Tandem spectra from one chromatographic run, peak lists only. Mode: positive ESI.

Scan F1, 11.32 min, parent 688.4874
117.091:100 135.103:15 175.132:58 176.138:15 186.084:14 186.122:35 215.142:36 233.173:44 234.179:13 244.168:20 255.158:12 273.159:13 293.235:13 320.235:12 331.213:15 360.094:14 360.249:13 476.822:16

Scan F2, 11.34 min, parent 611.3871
87.045:10 105.068:2 187.077:3 200.124:2 241.113:2 258.155:2 283.252:2 316.201:2 328.828:2 530.266:3 561.339:2 569.497:2 588.390:5 601.092:3 608.767:2 608.908:10 609.411:15 611.390:100

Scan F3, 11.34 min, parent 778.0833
138.053:17 184.076:13 185.076:20 186.077:17 204.088:31 264.268:23 265.268:15 274.096:33 275.090:20 292.111:17 357.965:13 366.140:32 384.737:18 548.535:14 693.986:100 694.995:52 736.027:21 778.088:44

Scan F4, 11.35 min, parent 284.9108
101.060:11 109.105:16 116.969:20 131.974:12 220.820:12 220.951:12 228.893:22 233.910:13 243.885:21 244.235:13 256.871:16 259.895:11 261.900:58 279.904:100 280.915:11 281.898:11 283.161:19 283.272:26

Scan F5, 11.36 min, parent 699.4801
80.952:4 117.088:11 133.972:3 175.134:3 215.145:3 331.234:4 352.742:3 357.792:3 479.828:4 545.650:4 586.656:3 586.907:3 672.457:4 696.139:4 696.741:3 696.884:3 697.514:8 699.481:100

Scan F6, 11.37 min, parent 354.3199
85.102:10 95.017:12 113.029:18 131.089:8 143.090:7 145.106:9 153.052:9 161.105:8 163.124:10 223.244:20 272.794:8 313.286:10 331.305:100 332.300:18 343.284:11 349.321:19 351.844:11 354.317:86

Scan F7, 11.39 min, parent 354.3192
77.006:13 81.022:4 87.026:5 115.962:5 118.072:5 131.088:8 145.995:4 147.082:13 163.108:4 217.937:5 242.846:4 313.250:4 313.289:14 331.306:46 332.307:21 333.300:4 349.313:6 354.320:100

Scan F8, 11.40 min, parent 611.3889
81.030:5 87.043:9 117.090:9 138.019:6 145.085:6 191.071:6 196.009:5 270.707:6 318.169:5 328.009:6 427.293:7 545.344:6 588.385:12 588.889:5 608.837:8 608.920:29 609.401:9 611.389:100

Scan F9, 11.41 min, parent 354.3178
75.028:5 99.065:6 115.961:5 117.073:8 131.092:11 147.076:5 254.037:7 313.290:18 314.294:5 316.257:6 331.259:13 331.303:44 332.306:11 349.259:7 349.311:16 350.316:9 351.835:6 354.321:100

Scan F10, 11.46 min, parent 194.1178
125.085:8 135.048:25 137.069:4 149.060:13 149.959:7 152.117:7 155.978:6 170.944:10 170.982:6 188.961:6 191.031:8 194.116:100

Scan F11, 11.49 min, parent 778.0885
101.097:11 126.058:13 138.061:9 168.069:15 186.077:22 204.089:16 243.941:13 264.267:15 282.281:13 315.938:13 346.111:9 366.137:31 449.954:9 538.878:15 561.967:11 693.991:100 736.029:24 778.084:16

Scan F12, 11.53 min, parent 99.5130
74.939:25 78.998:27 89.005:25 92.950:69 96.012:25 97.010:100 98.007:54

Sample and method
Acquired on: maXis
This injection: run type: blank
Data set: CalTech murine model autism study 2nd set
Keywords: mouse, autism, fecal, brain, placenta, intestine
